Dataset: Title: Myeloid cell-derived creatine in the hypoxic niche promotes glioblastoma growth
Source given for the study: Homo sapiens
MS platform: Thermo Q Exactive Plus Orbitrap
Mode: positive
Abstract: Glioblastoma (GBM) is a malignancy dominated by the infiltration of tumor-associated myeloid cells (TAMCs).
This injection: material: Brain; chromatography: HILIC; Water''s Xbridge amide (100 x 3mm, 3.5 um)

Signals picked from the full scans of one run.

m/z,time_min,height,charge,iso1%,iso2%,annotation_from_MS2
83.060,0.45,1.4e7,-,-,-,
81.045,0.58,5.2e6,-,-,-,
81.045,0.78,6.6e6,-,-,-,
79.990,0.78,3.9e6,-,-,-,
83.060,0.98,1.5e7,1,5,-,
81.045,0.98,6.2e6,-,-,-,
83.060,1.07,1.4e7,1,5,-,
79.990,1.50,4.0e6,-,-,-,
83.060,1.54,1.5e7,-,-,-,
83.060,1.70,1.3e7,-,-,-,
83.060,1.97,1.4e7,-,-,-,
81.045,2.00,5.7e6,-,-,-,
79.990,2.00,3.9e6,-,-,-,
83.060,2.43,1.3e7,-,-,-,
83.060,2.66,1.4e7,-,-,-,
81.045,2.69,6.1e6,-,-,-,
79.990,2.69,4.1e6,-,-,-,
83.060,2.73,1.4e7,-,-,-,
654.331,2.83,1.1e7,1,33,7,
695.357,2.83,4.2e6,1,41,9,
589.327,2.86,4.1e6,1,36,8,
548.301,2.86,3.1e6,1,35,-,
672.342,2.86,2.7e6,1,32,8,
543.343,2.92,2.0e7,1,34,-,
502.316,2.92,1.0e7,1,30,7,
523.246,2.92,4.7e6,1,30,-,
283.149,2.92,3.8e6,-,-,-,
455.254,2.92,2.6e6,-,-,-,
393.286,2.99,9.8e7,1,23,3,
434.312,2.99,3.1e7,1,25,-,
376.259,2.99,9.0e6,-,-,-,
459.308,2.99,2.6e6,-,-,-,
414.215,3.02,2.4e7,-,-,-,
324.289,3.02,6.2e6,-,-,-,
828.418,3.02,5.5e6,-,-,-,
300.289,3.02,4.9e6,-,-,-,
489.318,3.02,3.7e6,-,-,-,
547.361,3.02,3.4e6,-,-,-,
432.238,3.05,1.2e9,1,26,4,
415.211,3.05,3.1e8,1,27,5,
846.440,3.05,1.0e8,1,53,16,
281.138,3.05,1.2e7,1,15,-,
119.085,3.05,8.0e6,-,-,-,
135.080,3.05,5.5e6,-,-,-,
94.048,3.05,5.2e6,-,-,-,
108.058,3.05,4.3e6,-,-,-,
397.200,3.05,2.8e6,-,-,-,
533.345,3.05,2.7e6,-,-,-,
453.167,3.09,6.5e8,1,28,5,
867.369,3.09,1.6e8,1,53,19,
437.193,3.09,3.2e7,1,22,5,
96.374,3.09,8.2e6,-,-,-,
851.394,3.09,6.6e6,1,66,-,
96.485,3.09,4.1e6,-,-,-,
344.315,3.09,3.6e6,-,-,-,
476.316,3.09,3.1e6,-,-,-,
473.264,3.12,4.4e8,1,28,5,
445.233,3.12,8.0e6,-,-,-,
404.206,3.12,6.9e6,1,38,-,
205.079,3.12,5.4e6,-,-,-,
453.134,3.12,4.6e6,-,-,-,
445.246,3.12,4.0e6,-,-,-,
90.055,3.12,2.7e6,-,-,-,
404.219,3.12,2.7e6,-,-,-,
79.990,3.15,5.9e6,-,-,-,
460.287,3.15,5.8e6,-,-,-,
316.284,3.15,4.7e6,-,-,-,
428.316,3.15,3.9e6,-,-,-,
436.288,3.15,3.7e6,-,-,-,
482.266,3.18,1.3e7,1,27,-,
412.287,3.18,3.6e6,-,-,-,
173.107,3.21,5.0e6,1,10,-,
343.226,3.21,3.3e6,1,26,-,
316.211,3.25,2.6e6,1,16,-,
295.226,3.31,6.1e6,1,20,-,
492.310,3.31,5.0e6,1,34,-,
468.310,3.31,2.7e6,-,-,-,
79.990,3.38,3.7e6,-,-,-,
444.310,3.41,5.9e6,1,30,-,
404.337,3.41,4.6e6,1,24,-,
378.263,3.41,4.0e6,1,19,-,
462.390,3.41,3.4e6,1,24,-,
399.193,3.41,3.3e6,1,26,5,
878.567,3.44,4.5e6,1,57,24,
183.092,3.48,1.2e7,1,12,-,
169.076,3.48,3.3e6,-,-,-,
133.076,3.54,1.6e8,1,9,-,
83.060,3.54,1.2e7,-,-,-,
547.280,3.54,6.5e6,1,36,-,
382.154,3.54,5.0e6,1,15,-,
380.279,3.54,3.6e6,1,21,-,
169.097,3.57,1.1e7,1,8,-,
466.175,3.57,1.1e7,1,21,-,
330.263,3.57,3.0e6,1,18,-,
132.102,3.61,4.5e6,-,-,-,
217.133,3.64,6.1e6,-,-,-,
468.191,3.64,4.7e6,1,21,-,
325.216,3.64,3.6e6,1,21,-,
451.164,3.64,2.6e6,-,-,-,
574.313,3.67,4.1e7,1,29,-,
557.287,3.67,1.6e7,-,-,-,
417.204,3.67,3.2e6,1,24,-,
343.226,3.67,3.1e6,-,-,-,
396.274,3.70,1.5e7,1,25,-,
148.087,3.70,1.0e7,-,-,-,
426.358,3.70,9.3e6,-,-,-,
399.358,3.70,4.7e6,-,-,-,
448.342,3.70,4.0e6,-,-,-,
467.277,3.70,3.3e6,1,25,-,
452.373,3.70,3.1e6,-,-,-,
394.258,3.70,3.0e6,-,-,-,
361.237,3.70,2.8e6,1,22,-,
398.290,3.70,2.5e6,-,-,-,
480.345,3.74,4.9e7,1,26,-,
424.342,3.74,1.0e7,-,-,-,
398.326,3.74,7.1e6,1,24,-,
371.326,3.74,6.0e6,1,23,-,
506.360,3.74,5.8e6,1,29,-,
571.358,3.74,4.9e6,-,-,-,
372.310,3.74,4.5e6,-,-,-,
422.326,3.74,4.3e6,-,-,-,
160.097,3.74,3.8e6,-,-,-,
370.295,3.74,2.7e6,-,-,-,
396.310,3.74,2.6e6,-,-,-,
568.339,3.77,3.0e8,1,34,-,LPC 22:6; C30H50NO7P [M+H]+
526.293,3.77,2.1e8,1,31,-,
496.340,3.77,1.0e8,-,-,-,LPC 16:0; C24H50NO7P [M+H]+
524.371,3.77,6.5e7,1,28,5,
520.340,3.77,2.9e7,-,-,-,
416.337,3.77,2.8e7,1,24,-,
544.340,3.77,2.7e7,1,33,-,
442.352,3.77,2.1e7,1,24,-,
440.337,3.77,2.1e7,1,26,-,
438.297,3.77,1.5e7,-,-,-,
454.293,3.77,1.4e7,1,22,-,
522.356,3.77,1.3e7,1,26,-,
502.293,3.77,1.2e7,1,23,-,
482.324,3.77,9.2e6,1,32,-,
372.274,3.77,8.3e6,1,22,-,
464.313,3.77,8.2e6,-,-,-,
606.295,3.77,7.9e6,1,28,-,
414.321,3.77,7.8e6,1,33,-,
478.293,3.77,7.4e6,-,-,-,
626.392,3.77,4.7e6,-,-,-,
508.376,3.77,4.5e6,1,40,-,
368.279,3.77,3.3e6,-,-,-,
470.384,3.77,3.1e6,-,-,-,
658.334,3.77,3.1e6,1,41,-,
480.310,3.77,3.0e6,-,-,-,
584.334,3.77,2.9e6,-,-,-,
453.209,3.77,2.9e6,-,-,-,
546.355,3.77,2.7e6,-,-,-,
409.183,3.77,2.6e6,-,-,-,
388.305,3.80,1.1e7,1,22,-,
654.339,3.80,5.8e6,-,-,-,
348.274,3.80,4.9e6,1,19,-,
412.305,3.80,4.7e6,-,-,-,
386.290,3.83,3.0e6,-,-,-,
360.274,3.87,4.3e6,1,21,-,
132.102,3.93,5.5e6,-,-,-,
277.105,3.96,4.3e6,1,12,7,
123.055,3.96,3.2e6,-,-,-,
256.175,4.00,3.6e6,1,9,-,
192.159,4.03,2.5e7,1,9,-,
195.123,4.06,2.6e6,1,10,-,
123.055,4.10,9.1e7,1,7,-,
132.102,4.10,5.6e6,-,-,-,
116.071,4.10,3.1e6,-,-,-,C5H9NO2 [M+H]+
79.990,4.19,3.5e6,-,-,-,
473.264,4.23,1.3e7,1,29,-,
123.055,4.26,2.1e8,1,7,-,C6H6N2O [M+H]+
83.060,4.29,1.4e7,-,-,-,
81.045,4.32,5.3e6,-,-,-,
83.060,4.36,1.5e7,-,-,-,
127.086,4.52,1.3e7,1,6,-,
83.060,4.55,1.6e7,1,5,-,
81.045,4.55,6.6e6,-,-,-,
79.990,4.62,3.9e6,-,-,-,
127.087,4.65,1.2e7,-,-,-,
111.055,4.81,3.8e6,-,-,-,
81.045,4.88,7.1e6,1,5,-,
83.060,5.01,1.8e7,-,-,-,
83.060,5.21,1.3e7,-,-,-,
157.097,5.31,1.2e7,1,8,-,
568.339,5.40,1.5e7,1,32,-,
524.371,5.44,4.6e6,1,24,4,
496.340,5.54,6.2e6,1,29,4,
213.139,5.54,3.0e6,1,16,-,
526.293,5.57,2.2e7,1,30,4,
137.107,5.63,5.7e6,1,8,-,
83.060,5.67,1.3e7,-,-,-,
159.113,5.83,1.0e7,1,8,-,
132.102,5.83,5.5e6,-,-,-,
239.175,5.86,3.8e7,1,15,1,
97.076,5.86,3.2e6,1,5,-,
230.137,5.86,2.8e6,-,-,-,
202.180,5.99,3.6e7,1,11,-,
74.060,5.99,4.3e6,-,-,-,
83.060,6.03,1.3e7,-,-,-,
229.133,6.06,4.1e7,1,15,1,
